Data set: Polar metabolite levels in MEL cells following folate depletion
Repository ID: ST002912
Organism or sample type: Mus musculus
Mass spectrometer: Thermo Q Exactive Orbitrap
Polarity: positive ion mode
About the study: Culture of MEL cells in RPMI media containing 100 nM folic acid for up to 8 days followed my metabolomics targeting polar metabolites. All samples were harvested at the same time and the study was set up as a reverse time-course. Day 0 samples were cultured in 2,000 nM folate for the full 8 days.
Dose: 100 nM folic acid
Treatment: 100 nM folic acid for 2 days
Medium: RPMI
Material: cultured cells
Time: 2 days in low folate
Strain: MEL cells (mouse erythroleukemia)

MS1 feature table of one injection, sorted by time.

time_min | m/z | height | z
19.77 | 700.635 | 1.4e5 | -
19.77 | 324.855 | 1.2e5 | -
19.77 | 638.634 | 9.7e4 | -
19.77 | 579.701 | 9.4e4 | -
19.77 | 658.618 | 8.4e4 | -
19.77 | 424.811 | 8.1e4 | -
19.79 | 562.724 | 3.5e5 | -
19.79 | 438.723 | 2.8e5 | -
19.79 | 798.593 | 2.8e5 | 1
19.79 | 500.723 | 2.4e5 | -
19.79 | 176.954 | 1.0e5 | -
19.79 | 358.775 | 8.8e4 | -
19.79 | 764.634 | 7.5e4 | -
19.80 | 436.725 | 6.3e5 | -
19.82 | 176.867 | 7.8e5 | -
19.82 | 560.725 | 7.1e5 | -
19.82 | 176.868 | 6.0e5 | -
19.82 | 598.681 | 3.9e5 | -
19.82 | 536.682 | 3.6e5 | 1
19.82 | 636.637 | 2.4e5 | -
19.82 | 588.689 | 1.3e5 | -
19.82 | 606.667 | 1.1e5 | -
19.82 | 674.591 | 1.1e5 | -
19.82 | 900.546 | 1.1e5 | -
19.82 | 820.571 | 9.0e4 | -
19.82 | 91.743 | 8.6e4 | -
19.82 | 564.723 | 8.4e4 | -
19.82 | 838.545 | 8.0e4 | -
19.82 | 710.658 | 7.2e4 | -
19.84 | 498.725 | 6.8e5 | -
19.84 | 660.681 | 6.4e5 | 1
19.84 | 356.777 | 5.8e5 | 1
19.84 | 440.785 | 4.9e5 | 1
19.84 | 522.770 | 3.8e5 | -
19.84 | 760.637 | 3.8e5 | 1
19.84 | 574.636 | 2.9e5 | -
19.84 | 236.838 | 2.6e5 | -
19.84 | 280.827 | 2.3e5 | -
19.84 | 140.917 | 2.2e5 | -
19.84 | 736.593 | 2.0e5 | -
19.84 | 494.689 | 1.6e5 | 1
19.84 | 576.635 | 1.6e5 | -
19.84 | 860.593 | 1.5e5 | -
19.84 | 524.768 | 1.4e5 | -
19.84 | 637.668 | 1.3e5 | -
19.84 | 518.696 | 1.2e5 | -
19.84 | 537.712 | 1.2e5 | -
19.84 | 626.722 | 1.2e5 | -
19.84 | 687.645 | 1.1e5 | -
19.84 | 619.688 | 1.0e5 | -
19.84 | 402.765 | 1.0e5 | -
19.84 | 657.645 | 9.5e4 | -
19.84 | 689.643 | 9.1e4 | -
19.84 | 639.666 | 8.4e4 | -
19.84 | 136.021 | 7.5e4 | -
19.84 | 769.624 | 7.0e4 | -
19.84 | 742.655 | 6.9e4 | -
19.87 | 622.725 | 8.7e5 | 1
19.87 | 678.653 | 6.0e5 | -
19.87 | 776.611 | 5.1e5 | 1
19.87 | 614.655 | 5.0e5 | -
19.87 | 362.811 | 4.1e5 | -
19.87 | 714.611 | 3.6e5 | -
19.87 | 540.742 | 3.6e5 | 1
19.87 | 698.636 | 2.7e5 | -
19.87 | 590.610 | 2.6e5 | -
19.87 | 652.610 | 2.6e5 | -
19.87 | 876.568 | 2.5e5 | -
19.87 | 492.691 | 2.1e5 | -
19.87 | 740.654 | 2.0e5 | -
19.87 | 800.591 | 2.0e5 | -
19.87 | 878.565 | 1.9e5 | -
19.87 | 654.609 | 1.8e5 | -
19.87 | 752.566 | 1.8e5 | -
19.87 | 852.522 | 1.7e5 | -
19.87 | 838.612 | 1.7e5 | -
19.87 | 580.697 | 1.6e5 | -
19.87 | 587.690 | 1.6e5 | -
19.87 | 898.549 | 1.4e5 | -
19.87 | 738.592 | 1.3e5 | -
19.87 | 840.610 | 1.2e5 | -
19.87 | 533.677 | 1.2e5 | -
19.87 | 722.680 | 1.2e5 | -
19.87 | 836.547 | 1.2e5 | -
19.87 | 696.631 | 1.1e5 | -
19.87 | 534.676 | 1.1e5 | 1
19.87 | 507.711 | 1.1e5 | -
19.87 | 862.590 | 1.1e5 | -
19.87 | 98.926 | 1.0e5 | -
19.87 | 569.711 | 1.0e5 | -
19.87 | 546.698 | 9.6e4 | 1
19.87 | 719.644 | 9.4e4 | -
19.87 | 750.645 | 9.3e4 | -
19.87 | 818.564 | 9.2e4 | -
19.87 | 822.637 | 8.5e4 | -
19.87 | 456.695 | 8.4e4 | -
19.87 | 526.689 | 7.9e4 | 1
19.87 | 668.668 | 7.8e4 | -
19.87 | 718.645 | 7.7e4 | -
19.87 | 388.755 | 6.9e4 | -
19.89 | 538.744 | 8.1e5 | -
19.89 | 340.829 | 7.6e5 | 1
19.89 | 516.697 | 5.0e5 | 1
19.89 | 616.653 | 3.4e5 | -
19.89 | 738.655 | 3.1e5 | -
19.89 | 380.783 | 3.0e5 | -
19.89 | 814.567 | 2.9e5 | -
19.89 | 554.653 | 2.8e5 | -
19.89 | 754.564 | 1.9e5 | -
19.89 | 592.608 | 1.8e5 | -
19.89 | 916.521 | 1.6e5 | -
19.89 | 515.699 | 1.5e5 | -
19.89 | 645.655 | 1.3e5 | -
19.89 | 854.519 | 1.3e5 | -
19.89 | 688.644 | 1.3e5 | -
19.89 | 595.677 | 1.3e5 | -
19.89 | 727.632 | 1.1e5 | -
19.89 | 738.623 | 1.0e5 | -
19.89 | 669.667 | 9.7e4 | -
19.89 | 506.712 | 9.4e4 | -
19.89 | 746.610 | 9.3e4 | -
19.89 | 626.677 | 9.2e4 | -
19.89 | 664.678 | 8.5e4 | -
19.89 | 790.520 | 7.6e4 | -
19.89 | 480.739 | 2.0e5 | -
19.91 | 178.879 | 4.4e5 | -
19.91 | 680.653 | 1.9e5 | -
19.91 | 596.676 | 1.6e5 | 1
19.91 | 510.663 | 1.2e5 | -
19.91 | 726.632 | 9.8e4 | -
19.91 | 690.564 | 9.3e4 | -
19.91 | 695.632 | 8.3e4 | -
19.92 | 418.739 | 1.9e5 | -
19.94 | 452.699 | 6.8e5 | 1
19.94 | 552.656 | 4.1e5 | -
19.94 | 778.610 | 3.5e5 | -
19.94 | 816.565 | 2.6e5 | -
19.94 | 179.876 | 2.4e5 | -
19.94 | 508.665 | 2.1e5 | -
19.94 | 914.523 | 1.5e5 | -
19.94 | 429.239 | 1.5e5 | 1
19.94 | 646.654 | 1.3e5 | -
19.94 | 880.565 | 1.2e5 | -
19.94 | 627.676 | 1.1e5 | -
19.94 | 715.610 | 1.1e5 | -
19.94 | 470.700 | 9.4e4 | -
19.94 | 439.791 | 8.5e4 | -
19.94 | 379.788 | 8.4e4 | -
19.94 | 774.547 | 8.1e4 | -
19.96 | 336.810 | 3.3e5 | -
19.96 | 716.609 | 2.7e5 | -
19.96 | 238.875 | 2.5e5 | -
19.96 | 642.696 | 2.3e5 | -
19.96 | 374.749 | 1.9e5 | -
19.96 | 418.755 | 1.9e5 | -
19.96 | 277.834 | 1.8e5 | -
19.96 | 677.655 | 1.8e5 | -
19.96 | 178.864 | 1.5e5 | -
19.96 | 545.699 | 1.1e5 | -
19.96 | 618.652 | 1.1e5 | -
19.96 | 615.654 | 1.0e5 | -
19.96 | 679.656 | 9.8e4 | -
19.96 | 618.690 | 9.4e4 | -
19.96 | 256.863 | 9.3e4 | -
19.96 | 91.743 | 7.8e4 | -
19.99 | 176.937 | 1.3e5 | -
19.99 | 780.609 | 1.2e5 | -
19.99 | 339.835 | 1.2e5 | -
19.99 | 280.844 | 8.1e4 | -
19.99 | 500.701 | 7.5e4 | -
20.01 | 176.884 | 4.8e5 | -
20.01 | 332.788 | 2.5e5 | -
20.01 | 697.631 | 6.9e4 | -
20.01 | 252.841 | 8.4e4 | -
20.03 | 254.865 | 4.1e5 | -
20.03 | 250.843 | 3.7e5 | -
20.03 | 198.898 | 3.1e5 | -
20.03 | 252.048 | 8.1e4 | -
20.06 | 194.877 | 4.9e5 | -
20.06 | 243.980 | 1.4e5 | -
20.06 | 332.161 | 1.1e5 | -
20.06 | 156.042 | 1.0e5 | -
20.06 | 334.786 | 8.5e4 | -
20.11 | 196.875 | 7.4e4 | -
20.13 | 250.050 | 7.8e5 | -
20.13 | 277.094 | 9.6e4 | -
20.15 | 176.884 | 2.7e5 | -
20.15 | 216.909 | 7.1e4 | -
20.18 | 172.919 | 3.3e5 | -
20.25 | 112.931 | 8.5e4 | -
20.25 | 198.923 | 7.8e4 | -
20.25 | 238.891 | 7.3e4 | -
20.40 | 156.945 | 6.9e4 | -
20.55 | 234.869 | 9.1e4 | -
20.65 | 266.865 | 1.2e5 | -
